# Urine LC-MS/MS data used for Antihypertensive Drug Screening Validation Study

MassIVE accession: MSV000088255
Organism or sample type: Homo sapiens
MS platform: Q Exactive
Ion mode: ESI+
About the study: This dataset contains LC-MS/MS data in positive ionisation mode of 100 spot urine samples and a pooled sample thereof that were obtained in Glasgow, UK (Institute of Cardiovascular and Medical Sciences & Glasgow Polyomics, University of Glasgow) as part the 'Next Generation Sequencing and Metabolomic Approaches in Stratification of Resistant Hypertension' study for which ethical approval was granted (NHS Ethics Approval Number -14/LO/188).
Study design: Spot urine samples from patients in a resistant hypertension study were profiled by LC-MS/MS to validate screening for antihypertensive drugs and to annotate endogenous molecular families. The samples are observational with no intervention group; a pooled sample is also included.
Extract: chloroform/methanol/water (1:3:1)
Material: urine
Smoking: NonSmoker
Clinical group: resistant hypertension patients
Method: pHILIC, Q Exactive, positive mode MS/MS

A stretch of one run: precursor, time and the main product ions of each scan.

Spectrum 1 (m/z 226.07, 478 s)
65.0388 70
67.0544 41
108.0208 128
150.1018 165
151.0394 999
185.0647 37

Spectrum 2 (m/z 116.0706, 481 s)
55.0180 292
55.0544 248
69.0334 83
70.0650 251
72.0445 196
72.0805 899
73.0839 86
98.0601 999
116.0710 817

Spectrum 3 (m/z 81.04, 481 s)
53.9978 426
54.0343 999

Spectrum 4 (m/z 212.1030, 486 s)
58.0656 106
72.0805 104
83.0601 227
95.0601 95
96.0684 139
109.0764 339
121.9656 104
124.0868 999
134.0596 140
151.0623 253
166.0975 268
170.0928 207
171.0774 110
199.1074 120

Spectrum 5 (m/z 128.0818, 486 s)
57.0452 304
82.0653 154
86.0598 226
128.0823 999

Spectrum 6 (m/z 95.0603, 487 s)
53.9978 999
54.0343 666
68.0497 87
95.0602 571

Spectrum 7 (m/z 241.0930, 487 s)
55.0295 78
57.0336 66
58.0655 82
67.0181 229
97.0285 55
110.0346 263
125.1077 60
127.0615 134
128.0451 999
136.0513 53

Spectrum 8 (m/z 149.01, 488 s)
59.0493 46
62.9293 496
73.0649 45
121.9667 89
125.9975 999

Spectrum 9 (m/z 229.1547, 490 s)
58.0652 102
60.0809 54
68.0496 21
70.0651 621
96.0809 59
114.0553 23
114.0911 20
124.0762 21
142.0866 215
229.1532 999

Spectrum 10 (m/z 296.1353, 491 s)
85.0287 284
107.0488 89
110.0346 62
119.0350 37
137.0456 999
251.0785 35

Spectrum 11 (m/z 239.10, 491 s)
64.9273 175
85.1126 25
151.0835 165
191.8781 256
192.8832 42
193.1349 71
197.0897 32
214.8948 70
239.0987 999

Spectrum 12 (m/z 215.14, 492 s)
70.0650 140
72.0811 999
116.0710 41
215.1406 124

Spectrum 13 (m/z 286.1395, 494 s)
68.0496 57
95.0601 999
112.0870 184
136.0872 102
154.0975 899
286.1381 87

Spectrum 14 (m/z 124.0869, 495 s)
83.0602 167
96.0443 46
107.0604 20
124.0867 999

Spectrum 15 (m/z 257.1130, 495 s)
53.0390 146
69.0336 58
80.0492 284
82.0654 195
107.0490 54
108.0443 733
109.0517 53
125.0707 775
131.0491 181
149.0227 72
195.0661 62
212.0956 162
240.0875 312
257.1135 999

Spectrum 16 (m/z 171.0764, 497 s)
56.0500 36
81.0448 187
86.0598 79
95.0602 163
96.0685 755
97.0758 322
121.9655 67
125.0706 999
125.1076 155
128.0809 73
137.0456 36
144.9816 39
146.0801 36
171.0753 862

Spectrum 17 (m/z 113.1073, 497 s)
53.0389 48
58.0656 110
70.0650 999
72.0804 47
95.0601 69
96.0809 415
113.1070 288

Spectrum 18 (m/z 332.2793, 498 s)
55.0543 181
60.0809 105
67.0544 53
74.0964 100
85.0286 999
91.0543 66
93.0700 47
97.1011 86
108.9587 44
125.0958 73
131.0860 46
189.1123 506
244.1322 94
273.1342 68

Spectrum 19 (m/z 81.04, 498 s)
53.9978 379
54.0343 999

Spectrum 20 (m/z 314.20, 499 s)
101.9258 36
136.0619 153
159.0277 792
233.1159 55
251.0976 41
260.7412 56
273.0607 999

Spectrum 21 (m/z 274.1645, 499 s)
60.0809 96
71.0492 999
85.0285 295
131.0702 119
215.0915 124
274.1642 785

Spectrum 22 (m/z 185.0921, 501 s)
70.0650 146
72.0806 148
80.0491 44
97.0757 81
98.0602 885
114.0913 93
141.1386 94
144.0652 999
185.0934 38

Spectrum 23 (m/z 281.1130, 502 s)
53.0389 32
56.0497 74
79.0545 60
83.0600 63
84.0444 915
107.0487 606
129.0656 113
130.0500 999
147.0767 107
152.0709 129

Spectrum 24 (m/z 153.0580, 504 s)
53.0027 93
65.0059 105
71.0492 999
135.0467 347
153.0558 166

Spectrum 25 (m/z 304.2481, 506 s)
53.0028 63
55.0548 119
69.0700 767
83.0851 46
111.1164 999
199.1689 133

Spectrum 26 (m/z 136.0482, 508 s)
68.0497 65
91.0544 59
95.0601 999

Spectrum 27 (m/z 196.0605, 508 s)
55.0183 37
65.0388 270
100.0754 217
111.0443 79
121.0281 999
151.0625 50
169.1332 171

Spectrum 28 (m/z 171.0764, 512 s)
68.0498 44
81.0447 51
95.0601 322
96.0685 798
97.0757 153
125.0706 504
125.1077 98
171.0774 999

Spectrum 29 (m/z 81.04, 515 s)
53.9978 385
54.0343 999

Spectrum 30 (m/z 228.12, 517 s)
86.0709 38
114.0657 999
115.0624 128
115.0696 807

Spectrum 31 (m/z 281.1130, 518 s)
53.0390 61
56.0499 87
79.0540 64
83.0601 102
84.0445 999
101.0704 31
107.0488 695
129.0655 119
130.0501 954
147.0768 125
152.0711 133

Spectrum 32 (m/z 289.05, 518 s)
62.9294 460
109.9667 38
112.0510 34
114.0668 99
122.9614 262
123.9819 95
136.9772 33
193.9980 999
217.0139 187
289.0471 590

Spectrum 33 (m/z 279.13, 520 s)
114.0657 149
124.0513 97
142.0609 42
149.0228 151
166.0728 999
167.0555 217

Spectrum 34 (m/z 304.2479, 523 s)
53.0025 67
55.0544 145
69.0700 913
83.0858 47
111.1164 999
199.1689 108

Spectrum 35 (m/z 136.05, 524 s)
68.0496 112
95.0601 999
136.0484 84

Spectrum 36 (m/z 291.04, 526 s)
64.9275 485
112.0499 46
124.9594 158
125.9804 94
177.9846 55
195.9972 999
219.0142 133
291.0438 621

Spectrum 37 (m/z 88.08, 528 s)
53.0389 41
60.0624 37
70.0651 999
71.0492 71

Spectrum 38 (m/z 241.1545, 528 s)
58.0652 284
70.0650 46
84.0810 137
98.0960 18
128.1071 24
144.1013 15
168.1031 11
196.0963 45
241.1532 999

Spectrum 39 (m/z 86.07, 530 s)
58.0655 999
69.0699 471
83.0018 212

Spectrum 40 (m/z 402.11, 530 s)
62.9294 366
112.0510 63
122.9614 167
123.9819 88
166.0040 62
193.9980 856
217.0138 76
289.0472 999

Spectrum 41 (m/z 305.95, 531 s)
56.9651 54
62.9294 599
114.0657 144
122.9616 148
123.9819 112
187.8832 406
188.0346 46
193.9982 945
210.8998 46
217.0138 131
265.0712 88
282.9291 999
283.0825 116
305.9479 195

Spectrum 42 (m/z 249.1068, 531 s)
114.0656 999
115.0694 44
136.0483 463
227.1236 52
229.1533 219

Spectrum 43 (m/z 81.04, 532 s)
53.9979 372
54.0343 999

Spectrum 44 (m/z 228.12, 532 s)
86.0711 39
114.0657 999
115.0624 132
115.0696 761

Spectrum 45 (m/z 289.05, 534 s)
62.9295 408
71.0607 32
112.0499 46
114.0657 30
122.9617 193
123.9819 89
151.9769 32
175.9866 37
193.9982 999
217.0138 95
289.0477 570

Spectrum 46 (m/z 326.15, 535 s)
124.0501 167
142.0606 37
167.0559 120
194.1034 999
213.0985 44

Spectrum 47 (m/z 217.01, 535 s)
62.9293 460
72.0810 38
112.0507 44
122.9614 144
123.9817 84
175.9878 31
193.9980 999
217.0135 181

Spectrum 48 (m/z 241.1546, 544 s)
58.0652 320
70.0651 67
84.0810 135
98.0960 21
128.1071 29
144.1013 12
168.1031 13
196.0964 44
241.1533 999

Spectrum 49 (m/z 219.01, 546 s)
64.9275 495
84.0444 53
112.0499 45
124.9593 133
125.9801 80
195.9971 999
219.0132 149

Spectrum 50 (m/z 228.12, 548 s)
86.0710 42
114.0656 999
115.0624 131
115.0694 745

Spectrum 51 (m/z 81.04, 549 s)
53.9978 416
54.0343 999

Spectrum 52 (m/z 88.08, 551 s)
53.0389 58
70.0650 999
71.0492 55

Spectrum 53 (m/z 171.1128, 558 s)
57.0575 90
72.0446 50
72.0804 31
84.0445 113
84.0811 91
89.0707 34
108.0804 105
125.0705 32
125.1078 999
130.0504 51
171.1135 743

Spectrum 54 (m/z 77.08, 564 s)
59.0689 999
60.0767 749
77.0790 300

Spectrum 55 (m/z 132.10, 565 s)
58.0652 623
59.0732 340
86.0967 23
132.1025 999

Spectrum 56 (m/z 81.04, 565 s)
53.9977 294
54.0343 999

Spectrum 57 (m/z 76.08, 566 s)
58.0655 999
59.0730 576

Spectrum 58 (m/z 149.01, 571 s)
59.0493 36
62.9293 546
73.0649 53
121.9667 107
125.9974 999

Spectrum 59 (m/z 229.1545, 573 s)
58.0652 87
59.0730 19
60.0811 52
68.0496 33
70.0650 591
96.0809 75
114.0553 41
114.0913 33
124.0763 25
142.0865 277
229.1531 999

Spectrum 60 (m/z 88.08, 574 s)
70.0654 999
71.0491 156

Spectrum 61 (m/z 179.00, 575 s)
58.0655 133
90.9163 234
100.9365 92
102.9526 201
104.9682 678
106.9469 38
119.9917 999
120.9623 39
122.9781 212
130.9465 31
136.9939 53
151.9805 46
156.0071 201
160.9939 106

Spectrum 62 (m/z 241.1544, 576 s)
58.0652 301
70.0651 62
84.0811 132
98.0960 19
128.1071 33
196.0965 59
241.1532 999

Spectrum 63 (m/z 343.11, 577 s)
104.0491 195
132.0449 999
150.0548 118

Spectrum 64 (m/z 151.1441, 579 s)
58.0655 330
59.0731 278
76.0759 999

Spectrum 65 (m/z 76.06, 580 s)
58.0655 999
59.0730 598

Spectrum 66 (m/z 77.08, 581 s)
59.0688 999
60.0704 87
60.0766 687
77.0788 329

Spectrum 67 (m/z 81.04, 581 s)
53.9977 377
54.0343 999

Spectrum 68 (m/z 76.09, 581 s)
58.0655 999
59.0730 594

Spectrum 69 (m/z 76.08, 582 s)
58.0655 999
59.0730 636

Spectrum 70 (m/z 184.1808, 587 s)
60.9579 43
70.0649 240
72.0811 999
96.0809 167
97.0757 34
98.0961 87
113.1069 807
139.1233 47
184.1818 133

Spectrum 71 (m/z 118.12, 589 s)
58.0654 999
59.0734 534

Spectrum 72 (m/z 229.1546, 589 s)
58.0652 80
60.0811 55
68.0496 28
70.0651 606
96.0810 75
114.0554 51
114.0911 25
142.0866 272
229.1532 999

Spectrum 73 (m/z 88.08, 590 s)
53.0389 42
60.0809 31
70.0649 883
71.0492 37
88.0761 999

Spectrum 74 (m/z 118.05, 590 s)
58.0656 999
59.0731 628

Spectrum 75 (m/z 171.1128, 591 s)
55.0542 32
57.0575 106
72.0445 59
72.0804 42
84.0444 50
84.0811 249
100.1115 43
108.0806 125
125.1077 999
130.0867 122
154.0866 32
171.1134 808

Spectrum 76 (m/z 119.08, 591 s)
58.0656 705
59.0624 128
59.0687 999
59.0730 405
60.0766 686

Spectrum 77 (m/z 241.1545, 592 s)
58.0656 300
70.0651 68
84.0810 134
128.1073 28
168.1030 15
196.0966 52
241.1531 999

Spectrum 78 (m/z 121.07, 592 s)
58.0655 235
59.0688 630
61.0398 999
103.0585 37
104.0660 66
121.0697 354

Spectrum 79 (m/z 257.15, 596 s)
74.0965 172
140.0679 999
212.0955 150
257.1482 52

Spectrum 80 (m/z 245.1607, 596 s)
70.0649 585
71.0491 101
71.0606 398
72.0804 79
74.0238 32
114.0911 106
115.0868 140
116.0708 147
126.0661 43
157.0981 96
158.0809 292
175.1076 113
214.1170 116
245.1629 999

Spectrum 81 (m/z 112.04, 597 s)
67.0421 37
68.0258 37
70.0287 24
95.0363 623
95.0600 130
97.0756 21
112.0397 999

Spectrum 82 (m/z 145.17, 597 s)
58.0650 41
62.9294 965
103.9554 34
121.9667 999

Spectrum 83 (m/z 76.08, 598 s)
58.0655 999
59.0730 576

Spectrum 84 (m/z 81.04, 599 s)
53.9978 313
54.0343 999

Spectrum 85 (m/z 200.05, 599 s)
56.9652 891
92.0806 32
98.9867 51
116.9970 420
135.0082 999
153.0183 215
158.0248 124
159.0205 40
177.0287 192
195.0404 46

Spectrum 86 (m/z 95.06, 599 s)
53.9978 999
54.0343 714
95.0603 255

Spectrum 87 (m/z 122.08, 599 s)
58.0651 70
61.0398 999
62.0371 374
62.0431 627

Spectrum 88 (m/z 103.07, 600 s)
61.0398 999
62.0370 302
62.0434 457

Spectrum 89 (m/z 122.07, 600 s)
61.0397 999
62.0370 362
62.0434 560

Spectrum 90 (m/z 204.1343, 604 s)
57.0451 148
62.9293 36
70.0654 27
71.0492 433
71.0605 450
85.0285 321
88.0761 29
99.0437 29
121.9667 79
134.0811 147
145.0493 37
158.1282 200
163.0497 29
204.1357 999

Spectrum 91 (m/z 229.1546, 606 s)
58.0652 92
60.0811 54
68.0491 23
70.0651 637
96.0810 71
114.0554 41
142.0867 300
229.1532 999
